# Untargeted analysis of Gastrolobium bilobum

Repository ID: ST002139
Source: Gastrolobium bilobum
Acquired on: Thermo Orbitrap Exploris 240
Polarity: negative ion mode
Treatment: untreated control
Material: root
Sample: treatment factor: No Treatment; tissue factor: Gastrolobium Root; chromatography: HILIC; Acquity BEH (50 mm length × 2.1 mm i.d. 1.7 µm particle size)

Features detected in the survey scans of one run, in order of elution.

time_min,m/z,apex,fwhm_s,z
1.75,346.9784,6.0e4,6,-
1.75,265.0541,5.9e4,1,-
1.75,207.0511,5.4e4,4,-
1.75,213.8799,5.3e4,2,-
1.75,344.8768,5.2e4,6,-
1.76,79.0176,4.5e4,2,-
1.76,348.8959,1.3e5,4,-
1.76,174.9543,5.8e4,2,-
1.76,426.8385,1.0e5,5,-
1.77,494.8262,5.4e4,3,-
1.77,146.9234,4.5e4,5,-
1.77,264.9345,2.7e5,10,-
1.77,296.9815,2.0e5,11,-
1.77,192.9288,7.9e4,7,-
1.77,400.8361,4.7e4,6,-
1.77,230.7663,7.0e4,7,-
1.77,416.8833,6.9e4,3,-
1.77,212.8817,4.2e4,2,-
1.77,342.8773,1.9e5,6,-
1.77,341.1241,5.5e4,1,-
1.77,119.9470,5.1e4,3,-
1.78,102.9568,1.8e5,11,-
1.78,282.0844,1.6e5,1,-
1.78,350.0720,5.7e4,1,-
1.78,285.9086,7.6e4,8,-
1.78,117.9287,4.7e4,2,-
1.78,410.8648,1.7e5,7,-
1.79,118.9925,5.0e5,4,-
1.79,68.9957,2.5e5,4,-
1.79,335.8911,8.7e4,5,-
1.79,288.9466,5.4e4,3,-
1.79,371.0987,4.6e4,1,-
1.79,93.0079,5.3e5,12,-
1.79,210.9692,7.7e4,6,-
1.79,182.8967,7.5e4,7,-
1.79,248.8871,6.7e4,9,-
1.79,187.0976,6.3e4,2,-
1.79,177.9031,5.8e4,6,-
1.79,294.9822,5.6e4,9,-
1.79,265.0542,5.4e4,1,-
1.79,195.9058,5.3e4,2,-
1.79,228.7986,4.4e4,2,-
1.79,245.9842,1.3e5,7,-
1.79,316.8746,8.2e4,7,-
1.79,386.8413,7.9e4,5,-
1.79,242.9998,7.2e4,8,-
1.79,100.9047,5.6e4,8,-
1.79,194.9242,5.0e4,5,-
1.79,336.8590,4.8e4,8,-
1.80,187.0379,2.3e5,1,-
1.80,197.0667,1.6e5,1,-
1.80,151.0612,1.5e5,1,-
1.80,189.0350,7.0e4,2,-
1.80,160.0615,5.6e4,1,-
1.80,146.9386,3.6e5,11,-
1.80,210.9315,1.5e5,7,-
1.80,117.0193,4.7e4,8,-
1.80,488.8076,4.5e4,5,-
1.80,122.9755,4.5e4,5,-
1.80,278.0005,5.5e4,1,-
1.80,266.0882,4.1e5,1,1
1.80,283.0783,3.9e5,1,1
1.80,286.9508,1.6e5,7,-
1.81,146.9660,2.8e5,6,-
1.81,334.0757,2.3e5,1,-
1.81,196.9943,7.3e4,7,-
1.81,220.0825,1.5e5,1,-
1.81,413.1091,8.7e4,1,-
1.81,328.9979,4.6e4,5,-
1.81,272.8832,4.9e4,6,-
1.81,384.0723,4.7e4,1,-
1.81,208.9346,3.5e5,7,-
1.81,472.8338,8.4e4,6,-
1.82,235.9536,1.3e5,4,-
1.82,194.9886,8.4e4,4,-
1.82,273.8911,7.8e4,8,-
1.82,278.9303,5.9e4,6,-
1.82,159.8693,4.6e4,9,-
1.82,138.8601,1.9e5,11,-
1.82,154.9474,7.3e4,6,-
1.82,239.9030,4.3e4,1,-
1.82,197.9632,1.9e5,8,-
1.82,188.9331,8.1e4,8,-
1.82,286.9119,7.0e4,4,-
1.82,209.9342,4.9e4,4,-
1.82,404.8463,4.7e4,7,-
1.82,240.8709,4.2e4,4,-
1.82,118.9925,5.2e5,2,-
1.82,163.0613,5.5e4,2,-
1.83,155.0098,1.1e5,1,-
1.83,79.0176,5.9e4,2,-
1.83,80.0016,5.3e4,11,-
1.83,173.9575,8.7e4,6,-
1.83,200.9530,7.3e4,6,-
1.83,142.9818,1.7e5,11,-
1.83,345.0828,1.1e5,1,-
1.83,219.9630,9.7e4,4,-
1.83,188.0564,4.4e4,3,-
1.83,68.9957,2.6e5,2,-
1.83,304.1305,1.1e5,1,-
1.83,289.0595,6.7e4,1,-
1.83,322.8932,5.2e4,7,-
1.84,299.0884,2.3e5,1,-
1.84,123.9021,1.4e5,7,-
1.84,220.9598,1.1e5,6,-
1.84,313.1141,9.6e4,1,-
1.84,247.9600,6.6e4,7,-
1.84,102.9488,6.5e4,11,-
1.84,262.9760,4.9e4,4,-
1.84,162.9781,5.6e4,3,-
1.84,232.9246,1.1e5,5,-
1.84,296.9407,5.0e4,3,-
1.84,231.9392,4.3e4,2,-
1.85,329.0879,1.3e5,1,-
1.85,232.7639,1.2e5,5,-
1.85,375.0933,1.1e5,1,-
1.85,174.9541,1.1e5,6,-
1.85,223.9086,7.6e4,8,-
1.85,397.0753,5.2e4,1,-
1.85,234.7615,9.6e4,3,-
1.85,319.0783,7.0e4,1,-
1.85,408.8232,4.3e4,5,-
1.85,178.8152,6.3e4,5,-
1.85,315.0724,8.0e4,1,-
1.85,478.8520,7.7e4,7,-
1.86,242.9435,7.0e4,6,-
1.86,212.9650,4.8e4,8,-
1.86,164.9570,6.2e4,6,-
1.86,444.9727,5.3e4,5,-
1.86,68.9957,2.9e5,2,-
1.86,168.9894,1.6e5,7,-
1.86,212.8818,8.4e4,2,-
1.87,210.9692,8.8e4,1,-
1.87,306.9192,1.0e5,5,-
1.87,328.0454,7.3e4,1,-
1.87,328.9042,5.5e4,7,-
1.87,324.9081,5.0e4,3,-
1.87,136.9098,4.2e4,1,-
1.87,202.0729,6.1e4,1,-
1.88,144.9774,2.9e5,10,-
1.88,155.8742,2.5e5,13,-
1.88,184.9159,5.0e4,9,-
1.88,540.8210,5.0e4,7,-
1.88,88.0040,6.1e4,4,-
1.88,392.8956,6.1e4,5,-
1.88,193.0386,3.0e5,1,-
1.88,220.0575,1.4e5,1,-
1.88,195.0355,1.2e5,1,-
1.88,203.0675,6.0e4,1,-
1.88,396.8918,5.8e4,2,-
1.88,109.0407,3.7e5,1,-
1.88,271.0548,2.5e5,1,-
1.88,367.9065,8.1e4,6,-
1.88,232.9445,5.3e4,2,-
1.88,184.9843,5.1e4,11,-
1.89,326.9034,5.4e5,7,1
1.89,343.0458,4.7e5,4,-
1.89,258.9159,4.6e5,9,-
1.89,258.9555,1.3e5,1,-
1.89,144.9918,1.1e5,3,-
1.89,321.0517,8.2e4,1,-
1.89,218.0332,7.8e4,4,-
1.89,174.9551,7.7e4,1,-
1.89,354.8567,6.1e4,1,-
1.89,129.9758,2.5e5,10,-
1.89,546.8400,5.8e4,7,-
1.89,294.9824,4.3e4,1,-
1.89,344.9791,1.9e5,8,-
1.89,299.9192,1.7e5,8,-
1.89,363.9731,9.1e4,7,-
1.89,114.9898,8.1e4,3,-
1.89,227.0531,6.0e4,2,-
1.89,231.0456,5.8e4,1,-
1.89,228.7986,4.9e4,1,-
1.89,318.9798,2.8e5,11,-
1.89,119.0350,2.7e5,2,-
1.89,98.9719,2.3e5,9,-
1.89,244.9854,1.9e5,10,-
1.89,131.0349,1.8e5,1,-
1.89,149.0455,1.8e5,1,-
1.89,210.8841,1.1e5,3,-
1.89,280.9831,5.0e4,4,-
1.89,444.9732,4.7e4,1,-
1.89,143.0350,3.1e5,2,-
1.89,212.9792,3.1e5,11,-
1.89,59.0138,2.9e5,1,-
1.89,269.0879,2.6e5,2,-
1.89,101.0244,2.4e5,2,-
1.89,173.0819,2.3e5,1,-
1.89,229.0484,1.4e5,1,-
1.89,145.0506,6.4e4,3,-
1.89,374.9068,6.0e4,2,-
1.89,137.0244,5.2e4,8,-
1.90,71.0138,3.8e5,1,-
1.90,68.9957,3.1e5,2,-
1.90,332.9220,2.2e5,9,-
1.90,315.0723,1.1e5,1,-
1.90,131.0714,9.6e4,1,-
1.90,142.8966,8.7e4,2,-
1.90,256.0826,7.8e4,1,-
1.90,57.9757,7.2e4,3,-
1.90,160.0616,6.8e4,1,-
1.90,322.9140,5.3e4,4,-
1.90,117.0193,5.0e4,6,-
1.90,187.8887,4.8e4,1,-
1.90,266.0882,2.3e5,1,-
1.90,131.0350,1.4e5,1,-
1.90,230.9698,1.1e5,1,-
1.90,84.9907,9.8e4,1,-
1.90,174.9560,6.9e4,1,-
1.90,102.9021,6.6e4,2,-
1.90,219.0146,6.3e4,7,-
1.90,371.9010,4.2e4,4,-
1.90,462.8783,2.2e5,5,-
1.90,400.9094,1.5e5,8,-
1.90,536.8843,1.2e5,1,-
1.90,530.8656,1.2e5,4,-
1.90,100.9051,1.1e5,1,-
1.90,222.0984,7.1e4,1,-
1.90,209.0666,6.5e4,1,-
1.90,604.8718,5.3e4,1,-
1.90,220.0824,5.3e4,1,-
1.90,98.9068,2.8e5,1,-
1.90,468.8964,1.3e5,2,-
1.90,236.8305,8.5e4,10,-
1.90,125.8999,8.0e4,1,-
1.90,598.8528,7.6e4,2,-
1.90,442.8940,6.7e4,2,-
1.90,395.8934,6.6e4,6,-
1.91,66.0098,1.1e5,3,-
1.91,144.8943,6.1e4,2,-
1.91,729.8497,5.8e4,1,-
1.91,202.0725,4.9e4,1,-
1.91,159.8693,4.6e4,2,-
1.91,698.8664,7.4e4,2,-
1.91,732.8598,6.1e4,2,-
1.91,724.8723,4.4e5,1,-
1.91,249.9639,1.2e5,3,-
1.91,800.8467,5.7e4,1,-
1.91,181.9765,4.6e4,3,-
1.91,690.8786,3.8e5,2,-
1.91,758.8660,2.8e5,2,-
1.91,860.8475,1.5e5,1,-
1.91,657.3863,9.6e4,1,2
1.91,725.3742,8.3e4,2,-
1.91,894.8409,8.1e4,2,-
1.91,759.3670,7.9e4,1,-
1.91,50.3251,5.6e4,2,-
1.91,827.3552,5.1e4,1,-
1.92,792.8598,2.8e5,1,-
1.92,826.8536,1.6e5,1,-
1.92,68.9958,1.2e5,1,-
1.92,691.3805,7.0e4,2,-
1.92,793.3616,5.5e4,1,-
1.92,318.9523,5.0e4,3,-
1.92,622.8915,1.9e5,2,-
1.92,766.8524,4.9e4,2,-
1.93,266.0882,1.6e5,1,-
1.93,293.1242,1.1e5,2,-
1.93,190.8884,5.5e4,2,-
1.93,91.0243,5.1e4,3,-
1.93,664.8716,4.6e4,1,-
1.93,300.9741,5.8e4,2,-
1.93,343.0458,9.8e4,2,-
1.94,161.0456,2.3e5,2,-
1.94,101.0244,1.6e5,2,-
1.94,71.0139,1.2e5,2,-
1.94,321.0729,8.0e4,1,-
1.94,131.0350,7.9e4,2,-
1.94,182.9995,6.5e4,1,-
1.94,436.9490,5.2e4,2,-
1.94,90.0277,4.6e4,8,-
1.94,231.1350,4.5e4,1,-
1.94,227.0773,4.6e5,2,1
1.94,293.0491,3.0e5,2,-
1.94,119.0349,1.9e5,2,-
1.94,143.0350,1.2e5,2,-
1.94,128.0353,6.0e4,2,-
1.94,173.0455,5.3e4,1,-
1.94,207.0510,1.7e5,2,-
1.94,209.0667,1.5e5,2,-
1.94,142.0510,4.5e4,1,-
1.94,68.9957,1.4e5,1,-
1.94,97.0119,6.6e4,2,-
1.95,250.9760,5.5e4,3,-
1.95,368.9616,5.4e4,2,-
1.95,230.9698,1.6e5,5,-
1.95,182.9778,8.0e4,5,-
1.95,59.0139,7.5e4,1,-
1.95,84.9907,8.3e4,4,-
1.95,100.9050,7.4e4,2,-
1.95,307.0647,7.1e4,2,-
1.95,299.0985,6.4e4,2,-
1.95,323.1348,5.8e4,1,-
1.95,371.1196,4.9e4,1,-
1.95,173.9261,4.1e5,2,-
1.95,229.0480,1.1e5,1,-
1.95,144.9918,6.6e4,2,-
1.95,293.1759,4.9e4,1,-
1.96,144.9235,4.1e5,1,-
1.96,100.9336,3.8e5,1,-
1.96,129.9364,2.1e5,1,-
1.96,309.1192,1.8e5,1,-
1.96,215.0329,1.0e5,1,-
1.96,163.9858,7.3e4,7,-
1.96,145.9236,6.8e4,1,-
1.96,174.9263,5.9e4,1,-
1.96,101.9338,5.1e4,2,-
1.96,118.9925,4.8e5,4,-
1.96,75.0087,2.8e5,23,-
1.96,68.9957,2.4e5,1,-
1.96,171.9469,5.4e4,1,-
1.96,175.0612,4.9e4,1,-
1.96,329.1090,1.9e5,1,-
1.96,157.0118,5.9e4,4,-
1.96,79.0176,5.5e4,3,-
1.96,96.0203,4.4e4,6,-
1.96,318.9798,2.1e5,8,-
1.96,168.9894,1.4e5,4,-
1.96,116.9286,1.3e5,3,-
1.96,227.0538,6.4e4,4,-
1.96,194.9058,4.2e4,1,-
1.97,462.8783,1.1e5,2,-
1.97,100.9051,8.7e4,2,-
1.97,212.8818,6.7e4,1,-
1.97,298.9573,6.5e4,1,-
1.97,397.0966,4.8e4,1,-
1.97,372.0937,1.2e5,1,-
1.97,210.8841,9.5e4,1,-
1.97,182.9777,9.0e4,1,-
1.97,138.8602,8.6e4,1,-
1.97,435.8941,8.1e4,6,-
1.97,72.9931,4.5e4,3,-
1.97,57.9757,5.6e4,4,-
1.97,102.9488,4.2e4,3,-
1.98,455.1018,9.6e4,1,-
1.98,227.0578,8.0e4,4,-
1.98,280.9830,4.7e4,4,-
1.98,387.1146,5.5e5,1,1
1.98,341.1090,6.7e4,1,-
1.98,377.0862,6.6e4,1,-
1.98,404.1046,5.1e4,1,-
1.98,337.0779,4.8e4,1,-
1.98,224.9990,4.4e4,3,-
1.98,87.0087,2.0e5,8,-
1.98,163.0612,1.9e5,1,-
1.98,105.0193,1.3e5,1,-
1.98,173.0093,8.6e4,1,-
1.98,469.1675,8.5e4,1,-
1.98,188.9418,6.6e4,2,-
1.98,147.0299,5.5e4,1,-
1.98,131.0350,4.6e4,1,-
1.98,99.0088,4.3e4,3,-
1.98,261.9254,4.3e4,1,-
1.99,232.9316,4.6e5,1,1
1.99,229.9372,2.4e5,1,-
1.99,233.9297,1.6e5,1,-
1.99,233.9707,1.2e5,1,-
1.99,217.1194,1.1e5,1,-
1.99,309.1192,1.1e5,1,-
1.99,182.9778,9.9e4,2,-
1.99,187.1088,9.5e4,1,-
1.99,274.9741,8.0e4,1,-
1.99,210.9836,7.2e4,7,-
1.99,223.0612,7.1e4,1,-
1.99,172.9579,6.4e4,1,-
1.99,239.0563,5.3e4,2,-
1.99,217.0330,4.9e4,4,-
1.99,191.0561,1.9e5,1,-
1.99,269.0701,8.3e4,1,-
1.99,347.0751,7.4e4,1,-
1.99,417.8545,4.5e4,3,-
1.99,357.1040,2.8e5,1,1
1.99,211.0824,1.1e5,1,-
1.99,287.0523,5.7e4,1,-
1.99,293.0877,5.0e4,2,-
1.99,311.0986,1.9e5,1,-
1.99,374.0942,6.8e4,1,-
1.99,218.9641,6.7e4,6,-
1.99,262.9762,4.4e4,4,-
1.99,229.0089,4.4e4,2,-
1.99,373.1351,4.3e4,1,-
2.00,129.9758,2.8e5,6,-
2.00,425.0913,1.1e5,1,-
2.00,100.9050,6.2e4,2,-
2.00,332.9220,5.7e4,4,-
2.00,588.8975,5.6e4,1,-
2.00,395.8937,5.4e4,1,-
2.00,265.9507,4.5e4,2,-
2.00,306.9192,6.5e4,2,-
2.00,472.8334,4.7e4,4,-
2.00,93.0079,4.9e5,5,-
2.00,136.8631,4.9e5,5,-
2.00,326.9034,2.8e5,6,1
2.00,155.8742,1.1e5,4,-
2.00,384.8620,5.0e4,2,-
2.01,258.9158,2.1e5,6,-
2.01,224.8034,1.1e5,5,-
2.01,316.7392,4.3e4,3,-
2.01,157.8720,8.6e4,2,-
